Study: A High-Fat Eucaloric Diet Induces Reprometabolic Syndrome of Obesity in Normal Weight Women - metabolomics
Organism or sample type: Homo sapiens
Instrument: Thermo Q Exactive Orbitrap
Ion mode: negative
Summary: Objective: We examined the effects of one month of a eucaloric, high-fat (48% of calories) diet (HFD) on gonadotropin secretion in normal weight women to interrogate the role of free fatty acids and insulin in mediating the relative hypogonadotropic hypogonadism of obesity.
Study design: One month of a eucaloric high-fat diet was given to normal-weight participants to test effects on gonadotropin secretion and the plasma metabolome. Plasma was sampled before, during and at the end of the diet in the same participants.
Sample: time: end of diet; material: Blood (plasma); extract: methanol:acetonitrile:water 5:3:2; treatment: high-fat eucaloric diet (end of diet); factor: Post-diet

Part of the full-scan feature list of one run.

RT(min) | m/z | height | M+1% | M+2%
1.73 | 256.920 | 1.0e5 | - | -
1.73 | 232.059 | 7.8e4 | - | -
1.73 | 134.046 | 6.8e4 | - | -
1.73 | 232.925 | 5.9e4 | - | -
1.73 | 257.066 | 5.1e4 | - | -
1.73 | 187.097 | 4.6e4 | - | -
1.73 | 222.872 | 4.6e4 | - | -
1.73 | 73.039 | 4.3e4 | - | -
1.73 | 153.030 | 3.8e4 | - | -
1.73 | 216.919 | 3.4e4 | - | -
1.73 | 96.959 | 3.1e4 | - | -
1.73 | 136.051 | 4.6e5 | 8 | -
1.73 | 125.034 | 3.0e5 | - | -
1.73 | 107.024 | 2.9e5 | - | -
1.73 | 111.019 | 2.1e5 | - | -
1.73 | 108.019 | 2.0e5 | - | -
1.73 | 140.045 | 1.7e5 | - | -
1.73 | 127.050 | 1.7e5 | - | -
1.73 | 241.092 | 1.5e5 | - | -
1.73 | 127.112 | 1.5e5 | - | -
1.73 | 178.066 | 1.5e5 | - | -
1.73 | 321.148 | 1.2e5 | - | -
1.73 | 164.046 | 1.2e5 | - | -
1.73 | 101.034 | 1.2e5 | - | -
1.73 | 210.913 | 1.0e5 | - | -
1.73 | 169.086 | 1.0e5 | - | -
1.73 | 245.140 | 1.0e5 | - | -
1.73 | 119.024 | 1.0e5 | - | -
1.73 | 151.050 | 1.0e5 | - | -
1.73 | 123.019 | 9.8e4 | - | -
1.73 | 126.030 | 9.1e4 | - | -
1.73 | 178.062 | 8.8e4 | - | -
1.73 | 309.026 | 8.8e4 | - | -
1.73 | 138.030 | 8.5e4 | - | -
1.73 | 100.003 | 8.5e4 | - | -
1.73 | 150.030 | 7.9e4 | - | -
1.73 | 161.046 | 7.6e4 | - | -
1.73 | 169.061 | 7.2e4 | - | -
1.73 | 155.045 | 6.9e4 | - | -
1.73 | 141.029 | 6.4e4 | - | -
1.73 | 193.073 | 6.4e4 | - | -
1.73 | 135.019 | 6.0e4 | - | -
1.73 | 94.028 | 5.8e4 | - | -
1.73 | 221.958 | 5.4e4 | - | -
1.73 | 137.046 | 5.4e4 | - | -
1.73 | 120.019 | 5.0e4 | - | -
1.73 | 164.071 | 5.0e4 | - | -
1.73 | 135.030 | 4.9e4 | - | -
1.73 | 301.060 | 4.6e4 | - | -
1.73 | 170.056 | 4.5e4 | - | -
1.73 | 182.056 | 4.4e4 | - | -
1.73 | 347.003 | 4.3e4 | - | -
1.73 | 126.018 | 4.3e4 | - | -
1.73 | 79.029 | 4.2e4 | - | -
1.73 | 177.967 | 4.1e4 | - | -
1.73 | 191.057 | 4.0e4 | - | -
1.73 | 278.902 | 4.0e4 | - | -
1.73 | 215.129 | 3.9e4 | - | -
1.73 | 214.939 | 3.9e4 | - | -
1.73 | 168.041 | 3.9e4 | - | -
1.73 | 84.021 | 3.7e4 | - | -
1.73 | 194.057 | 3.6e4 | - | -
1.73 | 176.046 | 3.6e4 | - | -
1.73 | 85.039 | 3.5e4 | - | -
1.73 | 165.041 | 3.5e4 | - | -
1.73 | 257.925 | 3.4e4 | - | -
1.73 | 167.057 | 3.3e4 | - | -
1.73 | 213.113 | 3.3e4 | - | -
1.73 | 156.041 | 3.2e4 | - | -
1.73 | 117.066 | 3.2e4 | - | -
1.73 | 112.003 | 3.1e4 | - | -
1.73 | 177.041 | 3.1e4 | - | -
1.73 | 167.045 | 3.0e4 | - | -
1.73 | 128.045 | 2.9e4 | - | -
1.73 | 104.953 | 2.7e4 | - | -
1.73 | 139.014 | 2.3e4 | - | -
1.74 | 122.035 | 4.4e5 | 6 | 10
1.74 | 225.064 | 3.7e5 | 15 | -
1.74 | 121.039 | 2.1e5 | - | -
1.74 | 299.071 | 2.1e5 | - | -
1.74 | 243.160 | 2.0e5 | - | -
1.74 | 287.044 | 1.9e5 | - | -
1.74 | 241.038 | 1.5e5 | - | -
1.74 | 152.046 | 1.4e5 | - | -
1.74 | 98.035 | 1.1e5 | - | -
1.74 | 166.061 | 9.9e4 | - | -
1.74 | 293.052 | 9.4e4 | - | -
1.74 | 116.049 | 8.0e4 | - | -
1.74 | 262.621 | 8.0e4 | - | -
1.74 | 104.024 | 7.3e4 | - | -
1.74 | 315.182 | 6.7e4 | - | -
1.74 | 65.997 | 6.7e4 | - | -
1.74 | 265.057 | 5.7e4 | - | -
1.74 | 112.050 | 5.5e4 | - | -
1.74 | 339.058 | 5.0e4 | - | -
1.74 | 116.924 | 4.7e4 | - | -
1.74 | 84.019 | 4.3e4 | - | -
1.74 | 219.077 | 4.2e4 | - | -
1.74 | 135.066 | 3.9e4 | - | -
1.74 | 281.031 | 3.5e4 | - | -
1.74 | 204.080 | 3.2e4 | - | -
1.74 | 66.008 | 2.8e4 | - | -
1.74 | 283.155 | 2.7e4 | - | -
1.74 | 142.061 | 2.7e4 | - | -
1.74 | 250.906 | 2.5e4 | - | -
1.74 | 117.018 | 2.4e4 | - | -
1.74 | 209.068 | 2.3e4 | - | -
1.75 | 385.170 | 1.1e5 | - | -
1.75 | 229.144 | 1.1e5 | - | -
1.75 | 247.137 | 1.0e5 | - | -
1.75 | 311.666 | 9.8e4 | - | -
1.75 | 227.129 | 9.1e4 | - | -
1.75 | 185.074 | 8.6e4 | - | -
1.75 | 183.102 | 6.5e4 | - | -
1.75 | 151.062 | 5.6e4 | - | -
1.75 | 192.077 | 3.5e4 | - | -
1.75 | 174.066 | 3.4e4 | - | -
1.75 | 243.124 | 3.0e4 | - | -
1.75 | 263.628 | 4.3e5 | 25 | -
1.75 | 228.160 | 1.8e5 | - | -
1.75 | 190.062 | 2.5e4 | - | -
1.76 | 148.051 | 2.9e5 | - | -
1.76 | 131.081 | 2.5e5 | - | -
1.76 | 141.091 | 2.3e5 | - | -
1.76 | 171.048 | 2.3e5 | 13 | -
1.76 | 159.113 | 2.1e5 | - | -
1.76 | 383.154 | 1.8e5 | - | -
1.76 | 241.145 | 1.8e5 | 14 | -
1.76 | 279.615 | 1.4e5 | - | -
1.76 | 141.127 | 1.4e5 | - | -
1.76 | 194.940 | 1.3e5 | - | -
1.76 | 149.046 | 1.0e5 | - | -
1.76 | 175.062 | 9.6e4 | - | -
1.76 | 313.120 | 8.2e4 | - | -
1.76 | 160.051 | 7.7e4 | - | -
1.76 | 201.113 | 6.9e4 | - | -
1.76 | 235.974 | 6.6e4 | - | -
1.76 | 177.078 | 6.4e4 | - | -
1.76 | 239.129 | 5.8e4 | - | -
1.76 | 205.073 | 4.5e4 | - | -
1.76 | 190.073 | 4.3e4 | - | -
1.76 | 113.071 | 4.2e4 | - | -
1.76 | 202.073 | 4.2e4 | - | -
1.76 | 269.140 | 4.0e4 | - | -
1.76 | 243.909 | 4.0e4 | - | -
1.76 | 249.080 | 4.0e4 | - | -
1.76 | 253.145 | 3.9e4 | - | -
1.76 | 181.086 | 3.8e4 | - | -
1.76 | 201.078 | 3.0e4 | - | -
1.76 | 194.876 | 2.9e4 | - | -
1.77 | 240.945 | 1.7e5 | - | -
1.77 | 218.950 | 1.6e5 | - | -
1.77 | 173.957 | 1.6e5 | - | -
1.77 | 261.153 | 1.4e5 | - | -
1.77 | 163.076 | 1.2e5 | - | -
1.77 | 174.954 | 1.2e5 | - | -
1.77 | 162.960 | 1.0e5 | - | -
1.77 | 189.078 | 7.6e4 | - | -
1.77 | 230.955 | 7.1e4 | - | -
1.77 | 234.976 | 6.9e4 | - | -
1.77 | 195.086 | 6.4e4 | - | -
1.77 | 211.134 | 6.2e4 | - | -
1.77 | 204.913 | 5.8e4 | - | -
1.77 | 141.066 | 5.5e4 | - | -
1.77 | 81.044 | 5.5e4 | - | -
1.77 | 272.884 | 5.5e4 | - | -
1.77 | 126.055 | 4.8e4 | - | -
1.77 | 158.126 | 4.5e4 | - | -
1.77 | 183.138 | 4.3e4 | - | -
1.77 | 156.102 | 3.8e4 | - | -
1.77 | 153.066 | 3.6e4 | - | -
1.77 | 299.187 | 3.5e4 | - | -
1.77 | 94.040 | 3.4e4 | - | -
1.77 | 163.952 | 3.0e4 | - | -
1.77 | 188.057 | 3.0e4 | - | -
1.77 | 259.155 | 3.0e4 | - | -
1.77 | 160.938 | 2.5e4 | - | -
1.77 | 126.066 | 2.3e4 | - | -
1.77 | 255.631 | 1.6e5 | 37 | -
1.77 | 413.201 | 1.2e5 | - | -
1.77 | 240.161 | 9.0e4 | - | -
1.77 | 237.062 | 8.0e4 | - | -
1.77 | 125.071 | 7.1e4 | - | -
1.77 | 198.965 | 4.5e4 | - | -
1.77 | 232.966 | 4.3e4 | - | -
1.77 | 197.118 | 3.8e4 | - | -
1.77 | 273.171 | 2.3e4 | - | -
1.78 | 464.302 | 3.1e5 | 29 | -
1.78 | 298.943 | 2.9e5 | - | -
1.78 | 199.134 | 2.8e5 | 12 | -
1.78 | 186.055 | 2.3e5 | - | -
1.78 | 246.905 | 2.0e5 | - | -
1.78 | 155.143 | 1.9e5 | - | -
1.78 | 244.908 | 1.9e5 | - | -
1.78 | 275.169 | 1.3e5 | - | -
1.78 | 283.192 | 1.0e5 | - | -
1.78 | 254.961 | 8.2e4 | - | -
1.78 | 251.096 | 7.2e4 | - | -
1.78 | 257.176 | 7.0e4 | - | -
1.78 | 253.057 | 7.0e4 | - | -
1.78 | 235.046 | 5.2e4 | - | -
1.78 | 299.062 | 5.0e4 | - | -
1.78 | 188.939 | 4.3e4 | - | -
1.78 | 204.970 | 3.9e4 | - | -
1.78 | 142.982 | 3.7e4 | - | -
1.78 | 197.030 | 3.3e4 | - | -
1.78 | 126.904 | 2.6e4 | - | -
1.78 | 493.245 | 8.7e4 | - | -
1.78 | 197.154 | 4.8e4 | - | -
1.78 | 313.079 | 4.4e4 | - | -
1.78 | 96.983 | 4.0e4 | - | -
1.79 | 333.211 | 5.5e4 | - | -
1.79 | 200.104 | 4.0e4 | - | -
1.80 | 176.983 | 3.3e5 | - | -
1.80 | 507.224 | 2.9e5 | 38 | -
1.80 | 253.108 | 2.9e5 | 32 | -
1.80 | 76.969 | 2.9e5 | - | -
1.80 | 145.051 | 2.7e5 | - | -
1.80 | 227.041 | 2.6e5 | - | -
1.80 | 397.206 | 2.6e5 | - | -
1.80 | 152.977 | 2.5e5 | - | -
1.80 | 95.979 | 2.3e5 | - | -
1.80 | 213.149 | 2.2e5 | - | -
1.80 | 154.946 | 2.1e5 | - | -
1.80 | 169.159 | 1.9e5 | - | -
1.80 | 184.949 | 1.8e5 | - | -
1.80 | 215.165 | 1.7e5 | - | -
1.80 | 100.984 | 1.7e5 | - | -
1.80 | 159.084 | 1.6e5 | - | -
1.80 | 167.019 | 1.5e5 | - | -
1.80 | 96.976 | 1.5e5 | - | -
1.80 | 156.954 | 1.2e5 | - | -
1.80 | 190.954 | 1.1e5 | - | -
1.80 | 498.291 | 1.1e5 | 49 | -
1.80 | 289.185 | 9.8e4 | - | -
1.80 | 136.039 | 7.9e4 | - | -
1.80 | 186.078 | 7.8e4 | - | -
1.80 | 96.968 | 7.1e4 | - | -
1.80 | 232.979 | 7.1e4 | - | -
1.80 | 347.226 | 6.2e4 | - | -
1.80 | 178.962 | 6.2e4 | - | -
1.80 | 148.039 | 5.0e4 | - | -
1.80 | 150.961 | 4.6e4 | - | -
1.80 | 191.093 | 3.6e4 | - | -
1.80 | 529.206 | 3.5e4 | - | -
1.80 | 228.932 | 3.5e4 | - | -
1.80 | 200.945 | 3.2e4 | - | -
1.80 | 269.132 | 1.5e5 | - | -
1.80 | 282.208 | 1.4e5 | - | -
1.80 | 213.025 | 1.2e5 | - | -
1.80 | 163.967 | 7.9e4 | - | -
1.80 | 152.938 | 6.0e4 | - | -
1.80 | 211.170 | 5.3e4 | - | -
1.80 | 67.029 | 4.6e4 | - | -
1.80 | 345.229 | 3.7e4 | - | -
1.80 | 286.938 | 3.4e4 | - | -
1.81 | 227.165 | 1.8e5 | - | -
1.81 | 229.181 | 1.4e5 | - | -
1.81 | 183.175 | 1.3e5 | - | -
1.81 | 138.909 | 1.2e5 | - | -
1.81 | 156.920 | 1.2e5 | - | -
1.81 | 206.898 | 8.7e4 | - | -
1.81 | 395.190 | 7.9e4 | - | -
1.81 | 178.902 | 7.0e4 | - | -
1.81 | 157.061 | 6.4e4 | - | -
1.81 | 219.088 | 5.3e4 | - | -
1.81 | 116.079 | 4.6e4 | - | -
1.81 | 201.149 | 4.5e5 | 10 | -
1.81 | 89.023 | 3.7e5 | - | -
1.81 | 157.068 | 3.5e5 | - | -
1.81 | 447.135 | 2.4e5 | - | -
1.81 | 235.101 | 2.2e5 | - | -
1.81 | 93.000 | 1.4e5 | - | -
1.81 | 412.967 | 1.3e5 | - | -
1.81 | 221.085 | 1.3e5 | - | -
1.81 | 96.976 | 1.2e5 | - | -
1.81 | 197.191 | 1.2e5 | - | -
1.81 | 158.118 | 1.1e5 | - | -
1.81 | 156.000 | 8.9e4 | - | -
1.81 | 303.200 | 8.2e4 | - | -
1.81 | 131.070 | 6.8e4 | - | -
1.81 | 193.090 | 5.6e4 | - | -
1.81 | 98.043 | 4.3e4 | - | -
1.81 | 125.060 | 4.3e4 | - | -
1.81 | 159.102 | 3.2e4 | - | -
1.81 | 303.218 | 3.0e4 | - | -
1.82 | 481.281 | 1.8e5 | 29 | -
1.82 | 237.116 | 1.7e5 | - | -
1.82 | 241.057 | 1.5e5 | - | -
1.82 | 241.181 | 1.4e5 | - | -
1.82 | 161.063 | 1.3e5 | - | -
1.82 | 217.062 | 1.1e5 | - | -
1.82 | 243.197 | 1.1e5 | - | -
1.82 | 255.196 | 7.4e4 | - | -
1.82 | 285.207 | 5.4e4 | - | -
1.82 | 219.106 | 5.3e4 | - | -
1.82 | 327.218 | 4.8e4 | - | -
1.82 | 225.186 | 4.6e4 | - | -
1.82 | 187.119 | 4.6e4 | - | -
1.82 | 123.979 | 4.4e4 | - | -
1.82 | 159.047 | 3.4e4 | - | -
1.82 | 177.094 | 2.6e5 | - | -
1.82 | 211.206 | 6.9e4 | - | -
1.82 | 164.082 | 6.5e4 | - | -
1.82 | 256.847 | 4.5e4 | - | -
1.82 | 145.086 | 2.8e4 | - | -
1.83 | 277.034 | 1.0e5 | - | -
1.83 | 190.050 | 8.6e4 | - | -
1.83 | 287.063 | 5.6e4 | - | -
1.83 | 632.173 | 4.6e4 | - | -
1.83 | 114.055 | 4.5e4 | - | -
1.83 | 301.078 | 4.2e4 | - | -
1.84 | 135.970 | 3.2e5 | - | -
1.84 | 87.007 | 2.7e5 | - | -
1.84 | 184.915 | 1.6e5 | - | -
1.84 | 118.917 | 1.3e5 | - | -
1.84 | 132.922 | 8.9e4 | - | -
1.84 | 116.961 | 7.1e4 | - | -
1.84 | 272.884 | 6.5e4 | - | -
1.84 | 92.973 | 4.7e4 | - | -
1.84 | 115.006 | 6.8e4 | - | -
1.84 | 108.044 | 6.4e4 | - | -
1.84 | 185.082 | 6.4e4 | - | -
1.84 | 378.242 | 4.8e4 | - | -
1.84 | 161.082 | 4.6e4 | - | -
1.84 | 389.237 | 4.4e4 | - | -
1.85 | 72.008 | 2.2e5 | - | -
1.85 | 87.044 | 2.1e5 | - | -
1.85 | 101.023 | 2.0e5 | - | -
1.85 | 163.079 | 1.6e5 | - | -
1.85 | 434.991 | 1.6e5 | 39 | 90
1.85 | 380.051 | 1.3e5 | - | -
1.85 | 225.222 | 8.1e4 | - | -
1.85 | 337.055 | 7.6e4 | - | -
1.85 | 103.039 | 7.5e4 | - | -
1.85 | 343.995 | 7.4e4 | - | -
1.85 | 74.989 | 6.9e4 | - | -
1.85 | 431.048 | 5.2e4 | - | -
1.85 | 257.212 | 5.0e4 | - | -
1.85 | 353.032 | 2.5e5 | - | -
1.85 | 195.905 | 1.9e5 | - | -
1.85 | 340.003 | 1.6e5 | - | -
1.85 | 346.050 | 1.6e5 | - | -
1.85 | 155.082 | 1.3e5 | - | -
1.85 | 435.020 | 1.1e5 | - | -
1.85 | 355.029 | 9.4e4 | - | -
1.85 | 142.050 | 8.3e4 | - | -
1.85 | 416.981 | 8.2e4 | - | -
1.85 | 382.049 | 7.4e4 | - | -
1.85 | 127.075 | 7.4e4 | - | -
1.85 | 369.045 | 6.9e4 | - | -
1.85 | 322.027 | 6.9e4 | - | -
1.85 | 198.931 | 6.2e4 | - | -
1.85 | 313.239 | 5.4e4 | - | -
1.85 | 343.063 | 4.5e4 | - | -
1.86 | 343.140 | 2.4e5 | - | -
1.86 | 357.156 | 1.6e5 | - | -
1.86 | 423.027 | 1.5e5 | - | -
1.86 | 341.001 | 8.5e4 | - | -
1.86 | 113.059 | 7.8e4 | - | -
1.86 | 303.073 | 7.7e4 | - | -
1.86 | 329.109 | 6.1e4 | - | -
1.86 | 399.004 | 5.4e4 | - | -
1.86 | 223.101 | 3.8e5 | - | -
1.86 | 297.135 | 3.3e5 | - | -
1.86 | 129.055 | 3.2e5 | - | -
1.86 | 115.039 | 3.0e5 | - | -
1.86 | 71.012 | 2.0e5 | - | -
1.86 | 383.007 | 1.5e5 | - | -
1.86 | 482.262 | 1.1e5 | - | -
1.86 | 347.047 | 1.1e5 | - | -
1.86 | 249.116 | 7.4e4 | - | -
1.86 | 445.009 | 6.5e4 | - | -
1.86 | 327.094 | 6.3e4 | - | -
1.86 | 141.985 | 6.2e4 | - | -
1.87 | 381.048 | 3.9e5 | - | -
1.87 | 359.011 | 3.8e5 | 21 | -
1.87 | 321.027 | 3.5e5 | - | -
1.87 | 152.967 | 3.0e5 | - | -
1.87 | 215.165 | 2.8e5 | - | -
1.87 | 357.014 | 2.7e5 | 28 | -
1.87 | 353.071 | 2.5e5 | - | -
1.87 | 367.087 | 2.3e5 | - | -
1.87 | 134.957 | 2.2e5 | - | -
1.87 | 99.924 | 1.8e5 | - | -
1.87 | 243.071 | 1.7e5 | - | -
1.87 | 323.039 | 1.7e5 | - | -
1.87 | 74.775 | 1.6e5 | - | -
1.87 | 329.047 | 1.5e5 | - | -
1.87 | 174.055 | 1.4e5 | - | -
1.87 | 315.182 | 1.2e5 | - | -
1.87 | 162.019 | 1.1e5 | - | -
1.87 | 209.004 | 1.1e5 | - | -
1.87 | 243.078 | 1.0e5 | - | -
1.87 | 262.059 | 1.0e5 | - | -
1.87 | 378.996 | 9.6e4 | - | -
1.87 | 269.212 | 9.5e4 | - | -
1.87 | 389.015 | 9.2e4 | - | -
1.87 | 65.141 | 9.0e4 | - | -
1.87 | 426.999 | 8.7e4 | - | -
